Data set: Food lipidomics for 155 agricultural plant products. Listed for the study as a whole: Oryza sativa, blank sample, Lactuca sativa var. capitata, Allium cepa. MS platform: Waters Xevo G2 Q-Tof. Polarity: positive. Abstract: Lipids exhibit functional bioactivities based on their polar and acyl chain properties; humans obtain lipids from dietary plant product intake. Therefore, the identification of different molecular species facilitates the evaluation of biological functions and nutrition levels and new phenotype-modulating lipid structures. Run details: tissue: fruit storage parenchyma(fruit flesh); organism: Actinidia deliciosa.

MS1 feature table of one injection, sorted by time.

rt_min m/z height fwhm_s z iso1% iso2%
0.43 216.029 3.3e2 3 - - -
0.43 111.094 3.1e2 2 - - -
0.43 157.012 7.4e2 2 - - -
0.43 228.197 5.7e2 2 - - -
0.43 209.153 5.4e2 1 - - -
0.43 149.024 4.9e2 5 - - -
0.43 124.081 2.6e2 1 - - -
0.44 188.959 5.4e2 7 - - -
0.44 139.006 2.7e2 2 - - -
0.44 210.061 6.9e2 4 - - -
0.44 393.987 3.6e2 2 - - -
0.44 130.056 3.4e2 1 - - -
0.45 227.189 5.7e2 2 - - -
0.45 205.135 3.6e2 1 - - -
0.46 193.032 8.2e2 2 - - -
0.46 492.893 3.1e2 5 - - -
0.46 216.022 2.6e2 4 - - -
0.47 230.991 6.0e2 1 - - -
0.47 182.981 5.1e2 4 - - -
0.47 305.963 3.3e2 2 - - -
0.47 129.102 2.4e2 1 - - -
0.47 148.062 3.8e2 4 - - -
0.48 171.154 5.4e2 1 - - -
0.48 177.054 5.2e2 3 - - -
0.48 929.878 3.0e2 3 - - -
0.48 419.141 2.6e2 2 - - -
0.49 147.931 6.3e2 3 - - -
0.50 684.937 3.6e2 2 - - -
0.50 272.187 2.5e2 1 - - -
0.51 190.952 3.0e2 2 - - -
0.51 218.102 2.3e2 2 - - -
0.52 438.976 6.8e2 3 - - -
0.52 242.976 5.8e2 2 - - -
0.52 149.019 3.2e2 4 - - -
0.52 197.000 8.3e2 4 - - -
0.53 155.974 7.5e2 5 - - -
0.53 193.033 6.1e2 3 - - -
0.53 190.961 6.0e2 1 - - -
0.53 391.281 3.4e2 3 - - -
0.53 177.057 3.4e2 2 - - -
